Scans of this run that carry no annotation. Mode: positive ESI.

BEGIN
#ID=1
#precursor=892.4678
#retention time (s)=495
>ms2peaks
206.9201; 24.7 / 293.1371; 21.5 / 294.2034; 24.4 / 301.1178; 21.1 / 312.9186; 28.0 / 338.2054; 20.7 /
380.2258; 22.5 / 540.3283; 29.8 / 593.5550; 42.9 / 638.3165; 23.3 / 685.4175; 27.6 / 832.4532; 22.5 /
890.5916; 25.1 / 892.4611; 100.0
END

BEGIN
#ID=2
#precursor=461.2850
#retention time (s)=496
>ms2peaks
95.0819; 13.3 / 116.8662; 13.3 / 127.0349; 12.1 / 170.0715; 14.9 / 181.1611; 21.1 / 187.0982; 13.9 /
216.9733; 12.1 / 222.1369; 12.1 / 231.0662; 13.1 / 289.1936; 12.5 / 307.2088; 12.3 / 375.1721; 13.5 /
402.2478; 13.3 / 461.2866; 100.0
END

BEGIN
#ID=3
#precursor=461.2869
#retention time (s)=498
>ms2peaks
107.0868; 11.2 / 166.0743; 10.8 / 230.0762; 10.8 / 241.0473; 11.7 / 245.1947; 11.4 / 265.1171; 10.8 /
291.1117; 10.8 / 322.2353; 11.0 / 327.2614; 12.1 / 346.2219; 13.0 / 360.2171; 11.4 / 389.3843; 11.6 /
393.2027; 11.6 / 461.2874; 100.0
END

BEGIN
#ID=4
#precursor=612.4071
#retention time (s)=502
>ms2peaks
157.1011; 34.2 / 186.1251; 33.6 / 264.2053; 21.0 / 308.1588; 19.9 / 311.1174; 24.6 / 368.1728; 19.4 /
389.2470; 34.7 / 447.2896; 22.9 / 505.3326; 21.0 / 506.3338; 27.9 / 609.3868; 44.3 / 610.3370; 19.1 /
610.3593; 23.8 / 612.4051; 100.0
END

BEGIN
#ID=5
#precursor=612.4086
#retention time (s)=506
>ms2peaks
117.0889; 6.7 / 157.1059; 6.1 / 157.1211; 9.8 / 175.1321; 3.6 / 186.1215; 10.7 / 233.1737; 4.0 /
273.1802; 4.0 / 331.2057; 5.5 / 389.2546; 11.2 / 445.2675; 3.8 / 447.2928; 11.5 / 448.2973; 7.3 /
505.3348; 4.2 / 612.4067; 100.0
END

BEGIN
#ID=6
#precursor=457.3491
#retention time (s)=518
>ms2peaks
133.0901; 5.0 / 134.1103; 4.5 / 164.9210; 4.7 / 177.1328; 5.8 / 179.1254; 4.4 / 181.1586; 4.1 /
236.1252; 4.8 / 237.1588; 4.3 / 259.1371; 4.3 / 295.2270; 4.4 / 325.2686; 4.7 / 347.1622; 4.1 /
421.9339; 4.9 / 457.3472; 100.0
END

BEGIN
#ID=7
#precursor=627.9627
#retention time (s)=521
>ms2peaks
108.0856; 36.9 / 115.0726; 49.4 / 117.0890; 89.0 / 137.1054; 42.9 / 175.1314; 100.0 / 186.1242; 63.8 /
233.1751; 51.0 / 331.2083; 51.7 / 389.2493; 42.7 / 447.2899; 60.4 / 448.2961; 40.7 / 505.3337; 84.3 /
619.3956; 32.1 / 621.4220; 36.0
END

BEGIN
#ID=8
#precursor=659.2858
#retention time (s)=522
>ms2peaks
249.1073; 22.8 / 267.1203; 23.5 / 323.1819; 35.8 / 389.2546; 20.2 / 433.1882; 26.8 / 439.1970; 21.9 /
471.2309; 19.5 / 489.2557; 21.2 / 495.2655; 36.5 / 551.3268; 64.0 / 607.3967; 32.7 / 656.5093; 21.4 /
657.4100; 20.5 / 659.2840; 100.0
END

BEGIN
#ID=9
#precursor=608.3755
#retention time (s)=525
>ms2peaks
120.0444; 16.8 / 242.0992; 48.0 / 354.2265; 39.8 / 392.2404; 21.2 / 407.2406; 21.8 / 466.3470; 28.7 /
526.3729; 29.4 / 545.3792; 19.1 / 548.3540; 81.2 / 549.3572; 30.3 / 550.3613; 22.8 / 605.3962; 18.4 /
606.3290; 28.5 / 608.3748; 100.0
END

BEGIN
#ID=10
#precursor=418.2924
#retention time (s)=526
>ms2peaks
97.1028; 7.8 / 125.0593; 7.3 / 151.0907; 7.4 / 171.1337; 17.0 / 227.1218; 6.8 / 232.0859; 9.6 /
233.1229; 8.3 / 304.1414; 10.5 / 305.1499; 9.5 / 306.1647; 21.0 / 390.3581; 7.0 / 410.7189; 6.7 /
416.2785; 11.0 / 418.2891; 100.0
END

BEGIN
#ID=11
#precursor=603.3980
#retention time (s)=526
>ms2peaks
195.1071; 18.2 / 196.1015; 18.2 / 211.0526; 15.9 / 223.1425; 32.5 / 387.2567; 16.2 / 407.2106; 15.7 /
409.2662; 100.0 / 410.2798; 32.1 / 431.2551; 26.1 / 491.2725; 16.1 / 521.3940; 26.4 / 543.3765; 66.7 /
544.3830; 17.2 / 603.3973; 68.7
END

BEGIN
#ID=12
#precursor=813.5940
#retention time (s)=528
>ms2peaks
184.0709; 4.5 / 306.1642; 5.2 / 332.2402; 4.2 / 353.7088; 3.8 / 416.2786; 10.5 / 417.2192; 3.6 /
418.2933; 100.0 / 419.2926; 30.8 / 419.3761; 4.2 / 420.2992; 6.0 / 421.2559; 5.2 / 488.7707; 3.5 /
504.3334; 12.8 / 589.3931; 4.2
END

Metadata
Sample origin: Pseudomonas aeruginosa
MS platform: maXis
Preparation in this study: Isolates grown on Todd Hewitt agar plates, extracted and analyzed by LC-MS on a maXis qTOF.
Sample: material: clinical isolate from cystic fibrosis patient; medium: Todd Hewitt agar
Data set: CF Strains Todd Hewitt Agar
Keywords: Cystic fibrosis, bacterial isolates
Repository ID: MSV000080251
